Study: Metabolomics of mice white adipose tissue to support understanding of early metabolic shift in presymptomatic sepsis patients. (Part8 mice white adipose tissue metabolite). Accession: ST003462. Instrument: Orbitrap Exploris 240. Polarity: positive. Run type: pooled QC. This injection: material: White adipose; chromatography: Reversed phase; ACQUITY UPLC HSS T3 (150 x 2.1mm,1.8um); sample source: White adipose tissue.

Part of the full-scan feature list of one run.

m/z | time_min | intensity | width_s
558.352 | 8.27 | 3.8e5 | 3
342.170 | 8.27 | 2.2e5 | 3
343.209 | 8.27 | 2.0e5 | 3
203.081 | 8.27 | 1.4e5 | 16
520.333 | 8.27 | 1.1e5 | 9
299.079 | 8.28 | 6.7e5 | 3
430.888 | 8.28 | 5.1e5 | 3
432.885 | 8.28 | 4.0e5 | 3
281.051 | 8.28 | 3.0e5 | 3
428.891 | 8.28 | 2.9e5 | 3
225.043 | 8.28 | 2.9e5 | 5
452.870 | 8.28 | 2.6e5 | 3
353.049 | 8.28 | 2.6e5 | 3
300.061 | 8.28 | 2.5e5 | 3
243.195 | 8.28 | 2.1e5 | 9
454.867 | 8.28 | 2.0e5 | 3
200.173 | 8.28 | 1.4e5 | 40
236.072 | 8.28 | 1.3e5 | 38
88.112 | 8.28 | 1.1e5 | 51
233.190 | 8.28 | 8.7e4 | 5
268.227 | 8.29 | 8.1e5 | 4
447.283 | 8.29 | 6.6e5 | 3
744.453 | 8.29 | 5.5e5 | 3
425.269 | 8.29 | 4.2e5 | 3
788.479 | 8.29 | 3.9e5 | 3
290.209 | 8.29 | 2.6e5 | 5
100.112 | 8.29 | 1.4e5 | 55
172.153 | 8.29 | 1.4e5 | 45
612.374 | 8.30 | 4.1e5 | 3
543.340 | 8.30 | 1.0e5 | 9
337.271 | 8.32 | 3.2e5 | 13
711.441 | 8.32 | 2.8e5 | 7
304.191 | 8.32 | 1.7e5 | 3
733.453 | 8.32 | 1.5e5 | 6
325.201 | 8.33 | 6.2e5 | 3
689.427 | 8.33 | 5.0e5 | 4
185.154 | 8.33 | 4.4e5 | 3
167.143 | 8.33 | 3.3e5 | 4
567.364 | 8.33 | 2.9e5 | 3
149.132 | 8.33 | 2.3e5 | 6
315.289 | 8.33 | 1.4e5 | 5
667.414 | 8.34 | 6.8e5 | 5
279.195 | 8.34 | 2.3e5 | 3
267.157 | 8.34 | 2.2e5 | 4
97.065 | 8.34 | 1.4e5 | 28
285.206 | 8.34 | 1.1e5 | 5
135.117 | 8.35 | 6.8e5 | 4
153.127 | 8.35 | 5.4e5 | 4
107.085 | 8.35 | 2.2e5 | 9
121.101 | 8.35 | 2.1e5 | 4
151.148 | 8.35 | 2.0e5 | 5
244.227 | 8.35 | 2.0e5 | 8
265.156 | 8.35 | 1.9e5 | 7
258.243 | 8.35 | 1.3e5 | 5
141.091 | 8.35 | 1.1e5 | 41
139.112 | 8.35 | 9.0e4 | 5
310.201 | 8.36 | 7.4e5 | 3
237.185 | 8.36 | 2.8e5 | 8
315.157 | 8.36 | 2.8e5 | 3
211.133 | 8.36 | 1.1e5 | 43
364.834 | 8.36 | 9.2e4 | 5
193.122 | 8.36 | 7.8e4 | 7
876.531 | 8.37 | 8.0e5 | 3
920.558 | 8.37 | 5.3e5 | 3
221.117 | 8.37 | 4.6e5 | 5
272.258 | 8.37 | 4.5e5 | 3
964.584 | 8.37 | 3.0e5 | 3
277.180 | 8.37 | 3.0e5 | 5
307.248 | 8.37 | 2.5e5 | 6
416.756 | 8.37 | 2.5e5 | 3
295.226 | 8.37 | 1.5e5 | 17
225.132 | 8.37 | 1.2e5 | 35
219.138 | 8.37 | 9.1e4 | 12
296.899 | 8.37 | 8.3e4 | 5
175.096 | 8.38 | 7.3e5 | 3
403.256 | 8.38 | 7.1e5 | 3
101.023 | 8.38 | 4.7e5 | 3
119.034 | 8.38 | 4.5e5 | 3
698.264 | 8.38 | 2.4e5 | 55
394.743 | 8.38 | 2.4e5 | 2
115.039 | 8.38 | 2.4e5 | 7
460.781 | 8.38 | 2.3e5 | 16
438.769 | 8.38 | 2.0e5 | 3
157.086 | 8.38 | 1.9e5 | 4
239.127 | 8.38 | 1.2e5 | 3
654.259 | 8.38 | 1.1e5 | 29
188.128 | 8.38 | 9.4e4 | 16
436.269 | 8.39 | 4.4e5 | 3
269.173 | 8.39 | 3.2e5 | 3
87.077 | 8.39 | 2.4e5 | 10
512.795 | 8.39 | 1.0e5 | 4
335.220 | 8.39 | 9.3e4 | 4
127.112 | 8.39 | 8.7e4 | 16
480.296 | 8.40 | 6.1e5 | 3
440.278 | 8.40 | 2.6e5 | 3
358.222 | 8.40 | 1.5e5 | 3
432.280 | 8.40 | 1.2e5 | 37
230.183 | 8.40 | 9.0e4 | 3
332.860 | 8.41 | 8.5e4 | 5
367.257 | 8.42 | 4.4e5 | 3
478.293 | 8.42 | 4.3e5 | 3
298.200 | 8.42 | 1.9e5 | 3
233.153 | 8.42 | 1.6e5 | 5
263.889 | 8.42 | 1.3e5 | 51
241.180 | 8.42 | 9.0e4 | 7
548.504 | 8.42 | 8.4e4 | 21
246.862 | 8.42 | 7.3e4 | 5
330.227 | 8.44 | 3.3e5 | 3
296.222 | 8.44 | 2.8e5 | 3
86.060 | 8.44 | 2.6e5 | 4
216.196 | 8.44 | 1.7e5 | 3
121.065 | 8.44 | 1.5e5 | 3
301.141 | 8.44 | 1.4e5 | 50
104.071 | 8.44 | 1.2e5 | 3
293.210 | 8.44 | 9.8e4 | 3
151.112 | 8.44 | 9.2e4 | 23
273.185 | 8.44 | 8.2e4 | 22
205.159 | 8.45 | 7.2e5 | 3
183.102 | 8.45 | 5.2e5 | 4
256.191 | 8.45 | 4.5e5 | 3
135.080 | 8.45 | 4.1e5 | 5
165.091 | 8.45 | 2.2e5 | 4
167.070 | 8.45 | 9.5e4 | 3
163.112 | 8.45 | 8.2e4 | 10
392.288 | 8.45 | 8.1e4 | 11
310.201 | 8.46 | 7.7e5 | 3
368.301 | 8.46 | 4.1e5 | 4
265.180 | 8.46 | 2.4e5 | 4
211.206 | 8.46 | 1.1e5 | 18
285.298 | 8.46 | 7.3e4 | 4
289.194 | 8.47 | 2.4e5 | 3
70.065 | 8.47 | 7.8e4 | 22
331.188 | 8.48 | 8.0e5 | 3
301.248 | 8.48 | 7.3e5 | 3
307.248 | 8.48 | 2.3e5 | 3
450.771 | 8.48 | 2.0e5 | 7
165.055 | 8.49 | 4.0e5 | 4
253.143 | 8.49 | 3.4e5 | 4
197.081 | 8.49 | 2.9e5 | 3
235.133 | 8.49 | 1.2e5 | 3
193.159 | 8.49 | 1.0e5 | 18
365.278 | 8.50 | 7.4e5 | 4
240.232 | 8.50 | 4.0e5 | 3
186.185 | 8.51 | 3.7e5 | 4
279.195 | 8.51 | 1.5e5 | 4
293.175 | 8.51 | 1.4e5 | 6
378.813 | 8.51 | 1.4e5 | 46
207.159 | 8.51 | 9.4e4 | 7
127.075 | 8.51 | 7.6e4 | 18
163.075 | 8.51 | 7.0e4 | 10
280.248 | 8.52 | 8.1e5 | 4
238.144 | 8.52 | 6.6e5 | 3
263.222 | 8.52 | 5.2e5 | 5
294.206 | 8.52 | 4.4e5 | 3
320.243 | 8.52 | 3.6e5 | 7
372.893 | 8.52 | 8.8e4 | 28
199.126 | 8.52 | 7.7e4 | 15
315.135 | 8.53 | 2.9e5 | 4
367.245 | 8.53 | 1.7e5 | 4
175.112 | 8.53 | 1.2e5 | 3
215.164 | 8.53 | 1.0e5 | 7
303.217 | 8.53 | 9.4e4 | 3
103.075 | 8.53 | 8.6e4 | 15
255.158 | 8.53 | 7.5e4 | 11
230.211 | 8.55 | 3.7e5 | 4
409.343 | 8.55 | 1.7e5 | 6
327.253 | 8.55 | 1.5e5 | 6
313.237 | 8.55 | 1.4e5 | 8
335.219 | 8.55 | 1.2e5 | 3
193.122 | 8.55 | 8.5e4 | 6
249.206 | 8.55 | 8.2e4 | 13
309.242 | 8.55 | 8.2e4 | 5
427.267 | 8.55 | 8.2e4 | 17
253.214 | 8.56 | 2.4e5 | 8
382.298 | 8.56 | 1.5e5 | 9
263.200 | 8.56 | 9.6e4 | 11
72.044 | 8.56 | 8.9e4 | 23
565.353 | 8.56 | 8.7e4 | 6
625.382 | 8.57 | 1.1e5 | 3
219.195 | 8.57 | 8.2e4 | 4
87.084 | 8.58 | 2.0e5 | 16
251.186 | 8.58 | 1.2e5 | 43
413.266 | 8.58 | 1.0e5 | 22
281.173 | 8.58 | 9.0e4 | 5
111.080 | 8.58 | 7.5e4 | 5
447.346 | 8.59 | 1.6e5 | 52
559.342 | 8.59 | 1.5e5 | 4
399.236 | 8.59 | 8.4e4 | 21
190.077 | 8.60 | 9.9e4 | 21
296.899 | 8.61 | 8.3e4 | 11
185.154 | 8.61 | 7.8e4 | 7
109.065 | 8.61 | 7.4e4 | 13
241.216 | 8.62 | 2.0e5 | 14
88.022 | 8.62 | 7.1e4 | 5
213.185 | 8.63 | 1.6e5 | 25
183.078 | 8.63 | 1.3e5 | 29
366.865 | 8.63 | 8.7e4 | 23
167.091 | 8.65 | 2.1e5 | 61
255.123 | 8.66 | 1.8e5 | 3
247.167 | 8.66 | 1.6e5 | 5
